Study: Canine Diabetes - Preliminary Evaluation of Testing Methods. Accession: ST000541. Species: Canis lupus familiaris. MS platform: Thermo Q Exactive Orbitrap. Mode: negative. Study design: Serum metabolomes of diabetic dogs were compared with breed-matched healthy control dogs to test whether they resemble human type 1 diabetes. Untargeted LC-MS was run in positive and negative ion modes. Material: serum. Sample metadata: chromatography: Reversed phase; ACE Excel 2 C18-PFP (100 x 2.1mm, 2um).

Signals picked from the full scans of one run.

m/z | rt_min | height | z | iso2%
255.822 | 1.49 | 1.2e5 | - | -
240.928 | 1.49 | 1.1e5 | - | -
89.076 | 1.49 | 9.0e4 | - | -
278.980 | 1.50 | 7.0e4 | - | -
89.010 | 1.51 | 2.0e5 | - | -
135.012 | 1.52 | 9.0e4 | - | -
166.924 | 1.53 | 7.9e4 | - | -
191.020 | 1.54 | 1.2e5 | - | -
84.009 | 1.54 | 7.5e4 | - | -
399.034 | 1.54 | 7.3e4 | 1 | -
408.089 | 1.54 | 2.5e5 | - | -
430.071 | 1.54 | 2.1e5 | 1 | -
274.093 | 1.54 | 1.5e5 | - | -
256.094 | 1.54 | 8.4e4 | - | -
391.063 | 1.55 | 4.8e5 | 1 | 5
346.089 | 1.55 | 4.7e5 | 1 | -
390.079 | 1.55 | 2.6e5 | - | -
100.988 | 1.55 | 1.9e5 | - | -
416.062 | 1.55 | 1.8e5 | - | -
316.079 | 1.55 | 1.7e5 | 1 | -
347.073 | 1.55 | 1.5e5 | 1 | -
545.185 | 1.55 | 9.2e4 | 1 | -
386.082 | 1.55 | 4.3e5 | 1 | -
301.068 | 1.55 | 4.3e5 | 1 | -
591.190 | 1.55 | 3.1e5 | 1 | 10
334.089 | 1.55 | 2.3e5 | - | -
581.161 | 1.55 | 1.0e5 | 1 | -
360.068 | 1.55 | 7.8e4 | - | -
201.038 | 1.55 | 6.9e4 | - | -
300.084 | 1.56 | 2.8e5 | - | -
340.076 | 1.56 | 2.3e5 | 1 | -
406.147 | 1.56 | 2.1e5 | 1 | -
346.057 | 1.56 | 1.3e5 | - | -
335.083 | 1.56 | 1.1e5 | - | -
376.053 | 1.56 | 9.8e4 | - | -
164.927 | 1.56 | 2.2e5 | - | -
242.943 | 1.56 | 1.7e5 | - | -
412.147 | 1.56 | 1.2e5 | 1 | -
270.073 | 1.56 | 6.8e4 | - | -
202.072 | 1.56 | 8.2e4 | - | -
440.142 | 1.57 | 2.3e5 | 1 | -
257.042 | 1.57 | 1.1e5 | - | -
238.049 | 1.57 | 7.1e4 | - | -
167.046 | 1.57 | 5.4e5 | 1 | -
121.041 | 1.57 | 2.2e5 | - | -
80.050 | 1.57 | 9.0e4 | - | -
279.023 | 1.57 | 8.9e4 | - | -
89.075 | 1.57 | 1.1e5 | - | -
242.078 | 1.58 | 5.9e5 | 1 | -
235.034 | 1.58 | 1.3e5 | - | -
278.055 | 1.58 | 1.1e5 | - | -
207.039 | 1.58 | 8.4e4 | - | -
288.084 | 1.58 | 5.6e5 | 1 | -
202.083 | 1.59 | 1.1e5 | - | -
144.078 | 1.59 | 9.8e4 | - | -
100.988 | 1.59 | 1.6e5 | - | -
162.839 | 1.60 | 5.9e5 | - | -
160.842 | 1.60 | 5.7e5 | - | -
164.836 | 1.60 | 1.8e5 | - | -
173.987 | 1.60 | 3.6e5 | - | -
88.966 | 1.60 | 1.7e5 | - | -
197.007 | 1.61 | 8.8e4 | - | -
255.822 | 1.62 | 1.2e5 | - | -
257.819 | 1.63 | 1.3e5 | - | -
197.808 | 1.64 | 2.6e5 | - | -
89.075 | 1.64 | 1.7e5 | - | -
88.899 | 1.65 | 1.5e5 | - | -
267.110 | 1.65 | 7.6e4 | - | -
89.077 | 1.66 | 8.7e4 | - | -
154.919 | 1.67 | 1.0e5 | - | -
115.004 | 1.67 | 9.6e4 | - | -
88.965 | 1.68 | 2.2e5 | - | -
270.907 | 1.69 | 1.6e5 | - | -
100.988 | 1.69 | 1.4e5 | - | -
320.915 | 1.69 | 1.1e5 | - | -
195.811 | 1.70 | 2.1e5 | - | -
199.805 | 1.70 | 1.3e5 | - | -
196.885 | 1.71 | 1.0e5 | - | -
186.930 | 1.72 | 1.1e5 | - | -
248.900 | 1.72 | 8.5e4 | - | -
180.912 | 1.73 | 1.1e5 | - | -
164.947 | 1.73 | 4.7e5 | - | -
214.950 | 1.73 | 1.3e5 | - | -
97.959 | 1.73 | 8.0e4 | - | -
322.869 | 1.73 | 7.5e4 | - | -
240.875 | 1.73 | 6.8e4 | - | -
216.909 | 1.73 | 4.3e5 | - | -
314.897 | 1.73 | 2.7e5 | - | -
186.955 | 1.73 | 1.3e5 | - | -
226.918 | 1.74 | 2.2e5 | - | -
118.942 | 1.75 | 3.8e5 | - | -
89.011 | 1.76 | 1.5e5 | - | -
236.932 | 1.76 | 8.2e4 | - | -
256.094 | 1.77 | 1.8e5 | - | -
288.877 | 1.77 | 1.3e5 | - | -
290.874 | 1.77 | 1.2e5 | - | -
345.973 | 1.77 | 1.0e5 | - | -
185.994 | 1.77 | 2.2e5 | 1 | 33
139.007 | 1.77 | 1.8e5 | - | -
147.030 | 1.77 | 1.3e5 | - | -
